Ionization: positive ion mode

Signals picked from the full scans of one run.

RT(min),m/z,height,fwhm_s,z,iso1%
2.16,154.967,2.9e1,6,-,-
2.16,254.991,2.0e1,11,-,-
2.16,155.021,7.1e0,6,-,-
2.18,126.968,9.8e0,17,-,-
2.19,213.960,2.1e1,14,-,-
2.19,300.861,9.0e0,7,-,-
2.21,223.065,1.2e1,8,-,-
2.24,182.960,2.2e1,18,-,-
2.24,108.517,5.1e0,13,-,-
2.24,153.124,5.1e0,11,-,-
2.26,176.969,2.6e1,6,-,-
2.26,142.993,2.2e1,26,-,-
2.26,108.964,1.6e1,4,-,-
2.26,110.975,1.1e1,14,-,-
2.26,313.899,8.1e0,17,-,-
2.28,112.960,7.1e0,5,-,-
2.28,163.967,6.1e0,12,-,-
2.30,113.964,2.4e1,38,-,-
2.30,101.006,1.4e1,7,-,-
2.30,342.067,8.1e0,3,-,-
2.30,195.916,7.9e0,12,-,-
2.31,119.957,1.4e1,10,-,-
2.31,130.966,1.4e1,11,-,-
2.31,298.082,9.1e0,10,-,-
2.33,137.964,2.4e1,26,-,-
2.33,101.508,2.4e1,10,-,-
2.35,147.952,1.6e1,12,-,-
2.35,380.839,1.2e1,7,-,-
2.35,146.959,1.1e1,29,-,-
2.36,256.994,1.4e1,8,-,-
2.36,217.945,6.1e0,10,-,-
2.38,940.372,5.1e0,7,-,-
2.40,114.963,1.9e1,29,-,-
2.40,109.967,9.1e0,7,-,-
2.41,142.989,2.8e1,7,-,-
2.41,137.966,2.4e1,9,-,-
2.41,220.943,8.1e0,5,-,-
2.43,182.965,1.6e1,13,-,-
2.43,159.964,9.4e0,11,-,-
2.45,141.989,1.9e1,5,-,-
2.45,792.812,1.2e1,6,-,-
2.48,158.000,1.2e1,10,-,-
2.48,100.956,1.0e1,21,-,-
2.48,124.957,8.1e0,21,-,-
2.48,474.168,4.1e0,7,-,-
2.52,103.055,1.5e1,5,-,-
2.52,110.981,7.1e0,8,-,-
2.52,153.956,7.1e0,7,-,-
2.52,188.973,6.4e0,8,-,-
2.53,281.048,1.7e1,24,-,-
2.53,260.887,4.1e0,9,-,-
2.57,133.975,2.7e1,34,-,-
2.57,213.972,6.1e0,6,-,-
2.58,128.031,5.1e0,22,-,-
2.60,158.080,2.8e1,12,-,-
2.60,335.126,2.1e1,5,-,-
2.60,142.972,1.4e1,7,-,-
2.60,386.840,6.1e0,9,-,-
2.60,108.513,6.1e0,24,-,-
2.62,155.971,1.2e1,9,-,-
2.64,195.127,2.3e1,4,-,-
2.64,226.074,1.3e1,8,-,-
2.64,112.960,7.1e0,6,-,-
2.67,102.506,6.1e0,8,-,-
2.67,127.044,5.1e0,11,-,-
2.69,302.860,1.0e1,14,-,-
2.70,130.962,1.3e1,9,-,-
2.70,382.839,1.1e1,9,-,-
2.72,135.974,1.2e1,6,-,-
2.72,516.231,1.0e1,7,-,-
2.72,177.039,9.1e0,4,-,-
2.72,176.969,9.1e0,7,-,-
2.72,153.126,6.1e0,10,-,-
2.74,281.048,1.7e1,24,-,-
2.74,124.960,7.1e0,19,-,-
2.74,153.962,6.1e0,20,-,-
2.74,113.938,4.3e0,6,-,-
2.76,219.050,2.5e1,3,-,-
2.76,182.963,2.2e1,47,-,-
2.76,147.956,8.8e0,7,-,-
2.76,102.966,5.1e0,5,-,-
2.77,144.963,9.1e0,8,-,-
2.77,313.901,6.1e0,9,-,-
2.82,145.050,2.5e1,6,-,-
2.82,240.050,1.0e1,7,-,-
2.82,211.428,9.1e0,12,-,-
2.82,187.975,7.4e0,11,-,-
2.84,113.962,2.3e1,17,-,-
2.84,297.081,1.7e1,7,-,-
2.84,127.038,9.4e0,11,-,-
2.86,140.948,2.6e1,6,-,-
2.86,126.967,1.1e1,4,-,-
2.86,158.002,9.3e0,5,-,-
2.89,223.065,1.1e1,9,-,-
2.89,108.965,8.9e0,7,-,-
2.89,102.508,6.1e0,11,-,-
2.89,221.090,3.0e0,12,-,-
2.91,147.952,1.3e1,21,-,-
2.93,154.970,2.8e1,9,-,-
2.93,135.970,1.6e1,23,-,-
2.93,111.020,1.4e1,13,-,-
2.93,112.015,5.1e0,6,-,-
2.94,142.995,1.9e1,8,-,-
2.94,159.968,1.7e1,6,-,-
2.96,211.426,4.1e0,7,-,-
2.98,108.961,1.4e1,16,-,-
2.98,157.971,1.2e1,5,-,-
2.98,161.970,1.1e1,11,-,-
2.98,103.964,9.1e0,14,-,-
2.98,258.863,7.0e0,8,-,-
2.98,118.963,6.3e0,12,-,-
2.99,109.969,1.1e1,5,-,-
2.99,388.861,8.1e0,9,-,-
3.03,119.960,1.4e1,15,-,-
3.03,300.857,1.2e1,9,-,-
3.03,153.957,1.1e1,12,-,-
3.03,391.282,7.1e0,5,-,-
3.03,256.861,6.5e0,12,-,-
3.04,128.951,2.0e1,49,-,-
3.04,142.991,2.0e1,4,-,-
3.04,297.083,1.4e1,12,-,-
3.04,382.837,1.1e1,17,-,-
3.04,102.506,7.1e0,5,-,-
3.06,142.962,8.6e0,9,-,-
3.06,144.963,7.1e0,14,-,-
3.10,384.843,1.1e1,7,-,-
3.13,135.975,1.3e1,8,-,-
3.15,102.962,8.1e0,7,-,-
3.16,137.022,2.6e1,4,-,-
3.18,100.959,1.7e1,7,-,-
3.20,457.227,2.1e1,5,-,-
3.20,108.964,1.2e1,10,-,-
3.20,211.431,6.1e0,13,-,-
3.23,125.965,2.6e1,54,-,-
3.23,114.966,2.2e1,8,-,-
3.27,267.898,1.2e1,10,-,-
3.27,124.960,1.0e1,15,-,-
3.32,135.969,2.2e1,13,-,-
3.32,297.089,1.3e1,8,-,-
3.32,183.924,5.1e0,5,-,-
3.33,127.038,4.3e0,7,-,-
3.40,384.023,1.9e1,6,-,-
3.40,109.965,6.1e0,10,-,-
3.42,155.969,9.1e0,6,-,-
3.44,119.958,1.2e1,8,-,-
3.45,130.967,2.0e1,32,-,-
3.49,158.007,1.1e1,10,-,-
3.50,349.172,1.7e1,5,-,-
3.50,108.965,1.4e1,12,-,-
3.50,102.508,9.1e0,12,-,-
3.52,182.966,2.2e1,8,-,-
3.52,116.969,1.0e1,10,-,-
3.52,153.962,9.1e0,7,-,-
3.55,135.972,1.4e1,8,-,-
3.57,178.990,1.9e1,13,-,-
3.57,126.971,1.2e1,7,-,-
3.57,147.958,9.0e0,12,-,-
3.57,161.971,7.3e0,10,-,-
3.59,297.080,1.9e1,17,-,-
3.59,128.952,1.5e1,44,-,-
3.61,110.978,1.2e1,17,-,-
3.62,154.965,2.8e1,7,-,-
3.66,113.938,7.1e0,9,-,-
3.66,126.965,7.1e0,7,-,-
3.67,108.962,1.3e1,8,-,-
3.67,267.900,1.2e1,9,-,-
3.71,153.129,1.4e1,5,-,-
3.72,221.083,5.1e0,11,-,-
3.72,181.928,5.1e0,6,-,-
3.76,114.975,1.2e1,8,-,-
3.78,114.966,2.1e1,17,-,-
3.78,637.311,1.9e1,6,-,-
3.78,109.968,1.1e1,7,-,-
3.79,142.987,1.9e1,9,-,-
3.79,126.970,1.0e1,12,-,-
3.79,639.261,8.1e0,10,-,-
3.83,145.051,1.4e1,4,-,-
3.83,102.508,8.9e0,10,-,-
3.86,158.004,1.2e1,30,-,-
3.89,135.971,1.9e1,17,-,-
3.89,153.957,1.1e1,24,-,-
3.93,546.208,2.4e1,4,-,-
3.93,127.037,1.5e1,6,-,-
3.95,128.950,1.5e1,10,-,-
3.95,323.005,1.1e1,7,-,-
3.95,156.967,1.1e1,9,-,-
3.96,182.961,2.4e1,36,-,-
3.96,142.958,8.6e0,9,-,-
3.98,222.063,2.0e1,4,-,-
3.98,223.063,1.8e1,5,-,-
3.98,297.087,1.5e1,10,-,-
4.00,109.966,1.0e1,15,-,-
4.00,671.204,5.7e0,10,-,-
4.01,119.958,1.9e1,17,-,-
4.01,100.959,1.1e1,11,-,-
4.03,108.965,1.6e1,8,-,-
4.03,113.939,1.0e1,8,-,-
4.05,139.992,3.0e1,20,-,-
4.05,113.966,2.6e1,15,-,-
4.05,185.977,7.1e0,7,-,-
4.06,111.018,2.4e1,11,-,-
4.06,130.966,2.3e1,9,-,-
4.06,128.954,2.1e1,8,-,-
4.06,155.970,1.0e1,12,-,-
4.08,108.960,1.9e1,8,-,-
4.08,178.988,1.4e1,7,-,-
4.10,454.195,2.1e1,6,-,-
4.10,158.001,1.4e1,12,-,-
4.10,267.900,1.2e1,16,-,-
4.10,124.960,9.8e0,8,-,-
4.12,135.966,1.0e1,10,-,-
4.12,140.072,7.1e0,8,-,-
4.15,114.971,1.8e1,10,-,-
4.17,297.080,2.1e1,21,-,-
4.18,102.507,9.9e0,12,-,-
4.20,322.990,2.6e1,6,-,-
4.20,741.228,1.6e1,9,-,-
4.20,130.065,1.4e1,6,-,-
4.23,387.205,1.5e1,8,-,-
4.23,128.034,9.1e0,8,-,-
4.25,182.966,2.2e1,18,-,-
4.25,485.043,1.9e1,8,-,-
4.27,187.927,1.1e1,13,-,-
4.29,158.001,1.1e1,10,-,-
4.30,154.964,2.5e1,10,-,-
4.30,118.963,9.1e0,22,-,-
4.32,142.993,2.5e1,13,-,-
4.35,225.146,2.1e1,7,-,-
4.35,124.958,1.1e1,6,-,-
4.37,662.274,2.6e1,8,-,-
4.37,498.174,1.9e1,5,-,-
4.37,108.960,1.5e1,16,-,-
4.39,147.952,1.5e1,3,-,-
4.39,693.148,7.1e0,9,-,-
4.40,125.965,2.6e1,36,-,-
4.40,313.902,1.1e1,8,-,-
4.40,108.518,7.1e0,9,-,-
4.42,182.960,1.9e1,9,-,-
4.42,100.960,1.6e1,19,-,-
4.46,119.962,1.3e1,11,-,-
4.46,185.988,1.0e1,9,-,-
4.46,207.062,9.0e0,5,-,-
4.49,111.018,2.9e1,18,-,-
4.49,130.965,2.0e1,6,-,-
4.49,114.969,1.7e1,8,-,-
4.49,185.919,1.1e1,6,-,-
4.52,223.059,2.8e1,6,-,-
4.52,824.327,2.4e1,7,-,-
4.52,145.050,2.3e1,5,-,-
4.52,759.205,8.7e0,5,-,-
4.57,139.985,2.6e1,7,-,-
4.57,705.071,2.5e1,5,-,-
4.57,142.993,1.6e1,6,-,-
4.59,531.830,2.6e1,4,-,-
4.61,128.952,1.9e1,21,-,-
4.61,158.004,9.3e0,9,-,-
4.63,514.205,2.1e1,7,-,-
4.66,109.968,1.4e1,6,-,-
4.66,147.954,1.2e1,8,-,-
4.66,211.430,6.1e0,7,-,-
4.68,665.271,1.6e1,8,-,-
4.69,116.967,1.4e1,8,-,-
4.71,191.147,1.8e1,9,-,-
4.71,126.966,1.5e1,10,-,-
4.71,275.055,1.5e1,4,-,-
4.73,767.100,2.7e1,5,-,-
4.73,182.961,1.8e1,12,-,-
4.73,178.989,1.6e1,9,-,-
4.74,118.962,7.1e0,7,-,-
4.76,141.990,1.3e1,8,-,-
4.76,110.976,1.0e1,10,-,-
4.80,100.957,1.7e1,7,-,-
4.80,391.278,1.3e1,10,-,-
4.81,231.050,2.7e1,9,-,-
4.81,135.971,2.1e1,43,-,-
4.81,153.956,1.0e1,7,-,-
4.83,127.040,1.9e1,5,-,-
4.86,668.196,2.7e1,9,-,-
4.86,484.978,2.5e1,7,-,-
4.93,795.285,1.7e1,10,-,-
4.93,841.330,1.2e1,9,-,-
4.98,809.332,1.4e1,5,-,-
5.00,590.264,2.0e1,9,-,-
5.00,669.252,1.3e1,10,-,-
5.02,139.987,2.9e1,15,-,-
5.02,579.169,2.1e1,6,-,-
5.02,494.166,1.6e1,8,-,-
5.02,177.052,1.0e1,6,-,-
5.03,125.966,2.5e1,8,-,-
5.03,182.966,1.8e1,9,-,-
5.05,128.955,2.2e1,9,-,-
5.07,826.305,1.6e1,14,-,-
5.07,267.898,1.4e1,14,-,-
5.07,187.928,9.1e0,5,-,-
5.08,135.970,2.0e1,21,-,-
5.08,618.126,1.8e1,8,-,-
5.08,128.952,1.6e1,20,-,-
5.10,133.102,1.9e1,5,-,-
5.10,781.306,1.5e1,5,-,-
5.12,811.302,1.7e1,14,-,-
5.12,647.120,1.7e1,5,-,-
5.12,687.243,1.2e1,19,-,-
5.14,142.993,2.2e1,15,-,-
5.15,322.993,2.9e1,6,-,-
5.17,304.984,9.1e0,5,-,-
5.19,139.990,2.7e1,17,-,-
5.19,178.988,2.0e1,15,-,-
5.19,679.243,1.4e1,8,-,-
5.19,147.952,1.2e1,9,-,-
5.19,116.968,1.1e1,11,-,-
5.20,809.316,2.3e1,12,-,-
5.20,158.002,1.3e1,13,-,-
5.20,682.277,1.1e1,11,-,-
5.22,124.959,9.4e0,16,-,-
5.24,697.285,1.5e1,15,-,-
5.24,674.204,1.2e1,8,-,-
5.25,765.307,1.5e1,9,-,-
5.25,124.079,9.1e0,9,-,-
5.27,512.204,2.8e1,7,-,-
5.27,796.329,1.8e1,6,-,-
5.27,627.214,1.1e1,9,-,-
5.29,125.964,2.8e1,16,-,-
5.29,112.957,1.3e1,17,-,-
5.29,213.037,8.1e0,4,-,-
5.31,495.187,2.8e1,6,-,-
5.31,317.051,2.1e1,7,-,-
5.31,127.038,1.8e1,23,-,-
5.31,827.314,1.7e1,11,-,-
5.31,616.694,1.4e1,13,-,-
5.31,585.160,8.6e0,8,-,-
5.31,155.971,7.9e0,10,-,-
5.32,408.991,3.0e1,9,-,-
5.32,767.283,2.1e1,4,-,-
5.34,619.260,1.0e1,6,-,-
5.36,825.310,2.7e1,11,-,-
5.36,813.312,1.7e1,9,-,-
5.37,612.112,2.4e1,7,-,-
5.37,797.309,1.9e1,9,-,-
5.37,127.034,1.7e1,9,-,-
5.39,613.134,2.5e1,5,-,-
5.39,231.049,2.1e1,8,-,-
5.39,636.268,1.5e1,5,-,-
5.41,559.209,2.8e1,5,-,-
5.46,825.318,1.9e1,5,-,-
5.46,790.247,1.5e1,9,-,-
5.46,116.972,1.5e1,20,-,-
5.46,284.107,1.4e1,10,-,-
5.46,297.089,1.3e1,6,-,-
5.48,621.242,2.3e1,4,-,-
5.48,193.157,2.0e1,5,-,-
5.48,653.275,2.0e1,10,-,-
5.48,704.261,1.9e1,14,-,-
5.49,685.262,2.4e1,11,-,-
5.49,185.991,1.3e1,9,-,-
5.49,181.926,8.1e0,24,-,-
5.51,130.966,1.4e1,17,-,-
5.53,110.974,1.3e1,16,-,-
5.54,187.926,1.8e1,17,-,-
5.54,153.959,1.4e1,10,-,-
5.56,142.989,1.7e1,10,-,-
5.56,114.954,1.4e1,12,-,-
5.56,159.969,9.7e0,12,-,-
5.56,112.957,9.1e0,6,-,-
5.58,182.962,2.2e1,45,-,-
5.58,114.968,1.8e1,9,-,-
5.58,178.995,1.8e1,13,-,-
5.58,839.313,1.4e1,6,-,-
5.58,617.131,1.3e1,9,-,-
5.58,210.154,1.1e1,7,-,-
5.59,212.093,2.7e1,4,-,-
5.59,267.892,1.4e1,14,-,-
5.59,158.001,1.2e1,4,-,-
5.61,666.267,1.9e1,6,-,-
5.61,102.506,9.9e0,7,-,-
5.65,417.140,2.2e1,4,-,-
5.68,797.301,1.8e1,12,-,-
5.70,706.225,2.7e1,5,-,-
5.70,322.988,2.5e1,14,-,-
5.70,670.270,2.1e1,7,-,-
5.71,811.327,3.0e1,5,-,-
5.71,655.269,2.4e1,5,-,-
5.71,670.255,2.3e1,9,-,-
5.73,153.959,1.5e1,15,-,-
5.73,324.981,1.2e1,6,-,-
5.73,678.220,1.2e1,8,-,-
5.75,763.174,1.6e1,8,-,-
5.75,122.060,1.6e1,12,-,-
5.76,551.122,2.2e1,12,-,-
5.78,100.958,1.7e1,10,-,-
5.78,124.962,9.1e0,5,-,-
5.80,135.972,2.3e1,15,-,-
5.80,108.516,9.9e0,6,-,-
5.82,231.052,1.8e1,15,-,-
5.83,529.197,1.8e1,9,-,-
5.83,465.094,1.6e1,5,-,-
5.85,719.188,1.5e1,6,-,-
5.87,303.141,2.2e1,11,-,-
5.87,699.258,1.7e1,11,-,-
5.87,401.123,1.7e1,5,-,-
5.87,118.960,1.1e1,12,-,-
